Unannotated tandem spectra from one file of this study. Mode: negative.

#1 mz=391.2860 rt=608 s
m/e  I
391.2862  10000

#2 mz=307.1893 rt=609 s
m/e  I
225.1865  10000
266.9868  422
307.1904  838

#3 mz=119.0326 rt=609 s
m/e  I
75.9704  3673
101.0057  10000
116.1372  3925
119.0345  3803

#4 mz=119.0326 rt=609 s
m/e  I
75.9704  3673
101.0057  10000
116.1372  3925
119.0345  3803

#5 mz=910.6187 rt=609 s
m/e  I
279.2333  3000
391.2861  10000
392.2887  365
504.3102  6240

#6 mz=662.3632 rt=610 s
m/e  I
141.0168  10000
281.2481  400
506.3230  499

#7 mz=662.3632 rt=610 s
m/e  I
141.0168  10000
281.2481  400
506.3230  499

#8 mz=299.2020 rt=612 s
m/e  I
217.0033  654
299.2021  10000

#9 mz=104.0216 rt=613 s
m/e  I
77.1272  5576
84.7592  5908
91.9804  6943
91.9827  10000

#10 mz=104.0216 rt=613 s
m/e  I
77.1272  5576
84.7592  5908
91.9804  6943
91.9827  10000

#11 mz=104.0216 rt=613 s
m/e  I
77.1272  5576
84.7592  5908
91.9804  6943
91.9827  10000

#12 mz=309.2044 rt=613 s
m/e  I
227.2014  10000
228.2048  422
309.2044  1423

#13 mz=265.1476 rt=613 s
m/e  I
96.9608  1018
224.0614  192
265.1477  10000

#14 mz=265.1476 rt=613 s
m/e  I
96.9608  1018
224.0614  192
265.1477  10000

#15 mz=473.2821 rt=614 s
m/e  I
141.0170  71
227.2015  78
309.2043  212
473.2822  10000

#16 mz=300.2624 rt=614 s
m/e  I
101.9514  79
140.8199  83
151.8610  84
169.7872  79
179.8910  88
196.2258  79
217.0020  137
227.8665  85
300.2625  10000

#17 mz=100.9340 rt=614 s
m/e  I
83.9312  60
100.9340  10000

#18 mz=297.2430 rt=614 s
m/e  I
253.2535  80
297.2431  10000

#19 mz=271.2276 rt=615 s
m/e  I
225.2222  1680
271.2277  10000

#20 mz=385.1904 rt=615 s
m/e  I
227.2010  1215
340.1103  295
344.9770  489
352.3672  281
385.1899  10000

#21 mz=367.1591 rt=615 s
m/e  I
96.9612  10000
367.1588  656

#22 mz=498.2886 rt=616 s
m/e  I
238.0770  67
498.2888  10000

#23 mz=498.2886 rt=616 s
m/e  I
238.0770  67
498.2888  10000

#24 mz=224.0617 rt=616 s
m/e  I
96.9609  1302
224.0617  10000

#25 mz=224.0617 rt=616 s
m/e  I
96.9609  1302
224.0617  10000

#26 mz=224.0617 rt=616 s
m/e  I
96.9609  1302
224.0617  10000

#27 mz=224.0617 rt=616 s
m/e  I
96.9609  1302
224.0617  10000

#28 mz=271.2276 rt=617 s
m/e  I
225.2222  1427
271.2276  10000

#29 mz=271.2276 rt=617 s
m/e  I
225.2222  1427
271.2276  10000

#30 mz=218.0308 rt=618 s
m/e  I
87.0071  165
93.0490  88
124.0420  95
153.0940  108
174.9919  241
175.9954  468
218.0309  10000

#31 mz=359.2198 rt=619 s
m/e  I
277.2168  10000
359.2199  787

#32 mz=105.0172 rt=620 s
m/e  I
81.1006  2598
82.3496  2659
105.0173  10000

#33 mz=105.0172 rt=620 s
m/e  I
81.1006  2598
82.3496  2659
105.0173  10000

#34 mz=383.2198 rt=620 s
m/e  I
104.0213  794
105.0173  6807
257.2270  2266
277.2168  10000
278.2195  1179
301.2170  8872
383.2201  607

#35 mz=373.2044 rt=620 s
m/e  I
277.2168  10000

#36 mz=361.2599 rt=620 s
m/e  I
81.9572  8383
85.0018  9246
294.3434  10000

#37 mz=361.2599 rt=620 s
m/e  I
81.9572  8383
85.0018  9246
294.3434  10000

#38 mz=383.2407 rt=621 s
m/e  I
104.0215  944
105.0175  8164
257.2273  1499
277.2170  10000
278.2210  1281
301.2174  6499

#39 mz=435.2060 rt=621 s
m/e  I
108.1462  8569
115.8776  7969
152.1496  9478
154.1037  9790
297.9727  10000
310.1449  9360

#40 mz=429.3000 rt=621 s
m/e  I
411.2902  376
429.3004  10000

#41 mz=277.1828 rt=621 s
m/e  I
277.1836  364
277.2171  10000

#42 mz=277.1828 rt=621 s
m/e  I
277.1836  364
277.2171  10000

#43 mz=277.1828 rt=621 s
m/e  I
277.1836  364
277.2171  10000

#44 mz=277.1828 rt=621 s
m/e  I
277.1836  364
277.2171  10000

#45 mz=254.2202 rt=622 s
m/e  I
96.9607  96
254.2205  10000

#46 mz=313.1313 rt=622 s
m/e  I
126.9053  10000
253.1100  3328

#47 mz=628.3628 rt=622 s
m/e  I
224.0699  1217
285.2586  361
329.2494  10000
554.3259  5107

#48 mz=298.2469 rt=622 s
m/e  I
88.0410  277
93.9207  237
108.8475  262
206.1156  267
217.0030  5186
224.1342  304
255.2117  311
298.2468  10000

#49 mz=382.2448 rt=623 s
m/e  I
83.0638  351
104.0215  3740
105.0174  4397
151.1182  342
182.8705  319
257.2278  637
277.2170  10000
278.2201  349
301.2170  3228

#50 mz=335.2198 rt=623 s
m/e  I
253.2170  10000
254.2204  571
335.2202  1097

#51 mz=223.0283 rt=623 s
m/e  I
79.9579  382
96.9611  10000
223.0287  1229

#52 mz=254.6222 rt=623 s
m/e  I
254.2204  10000
254.6224  159

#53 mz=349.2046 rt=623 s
m/e  I
253.2170  10000
254.2198  570

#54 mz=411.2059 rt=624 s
m/e  I
82.9392  61
108.9743  64
111.9616  72
122.1547  76
144.8191  71
191.0204  83
253.2171  703
304.2862  79
312.0383  72
316.1976  88
334.9901  84
350.8407  86
367.1802  134
369.1960  386
411.2058  10000

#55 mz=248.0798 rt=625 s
m/e  I
79.9579  479
184.0018  10000
191.0096  987
248.0800  927

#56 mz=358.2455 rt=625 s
m/e  I
76.0467  619
104.0214  9424
105.0177  2764
253.2168  10000
254.9860  1536
256.9455  787
277.2168  7876
280.9521  760
301.7275  727
302.7239  661

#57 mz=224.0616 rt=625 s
m/e  I
96.9609  1259
224.0617  10000

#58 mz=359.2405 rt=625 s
m/e  I
104.0215  540
105.0174  3311
253.2170  3623
254.2208  470
254.9858  924
277.2170  10000
299.1627  1125

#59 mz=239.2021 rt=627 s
m/e  I
96.9611  881
112.0682  62
131.0064  58
159.1420  63
181.1599  241
182.9342  53
207.0522  246
223.0287  805
239.2021  10000

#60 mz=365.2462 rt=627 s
m/e  I
117.1429  5218
123.9563  5376
145.8902  5251
188.0060  5585
231.1309  5887
258.7097  5873
283.2644  10000
283.9557  5956
321.2769  5613
329.8533  6356
341.1534  5474

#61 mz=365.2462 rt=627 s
m/e  I
117.1429  5218
123.9563  5376
145.8902  5251
188.0060  5585
231.1309  5887
258.7097  5873
283.2644  10000
283.9557  5956
321.2769  5613
329.8533  6356
341.1534  5474

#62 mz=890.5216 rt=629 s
m/e  I
369.1746  10000
370.1780  332

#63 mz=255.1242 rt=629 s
m/e  I
96.9609  10000
255.1245  7458

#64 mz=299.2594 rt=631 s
m/e  I
217.0034  560
299.2597  10000

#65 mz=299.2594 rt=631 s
m/e  I
217.0034  560
299.2597  10000

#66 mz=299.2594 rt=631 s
m/e  I
217.0034  560
299.2597  10000

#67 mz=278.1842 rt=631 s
m/e  I
96.9610  10000
136.1585  4958
173.9733  4448
239.9038  5386
243.2007  4829
278.1841  5947

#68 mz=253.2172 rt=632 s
m/e  I
253.1100  87
253.2172  10000

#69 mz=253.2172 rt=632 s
m/e  I
253.1100  87
253.2172  10000

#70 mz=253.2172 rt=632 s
m/e  I
253.1100  87
253.2172  10000

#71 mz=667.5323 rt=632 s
m/e  I
255.2328  10000
256.2361  920
667.5330  1224

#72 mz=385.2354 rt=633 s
m/e  I
105.0174  584
259.2426  955
279.2327  812
303.2327  10000
304.2363  528
385.2354  684

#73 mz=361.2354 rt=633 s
m/e  I
279.2325  10000
361.2357  1011

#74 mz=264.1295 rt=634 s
m/e  I
96.9610  10000
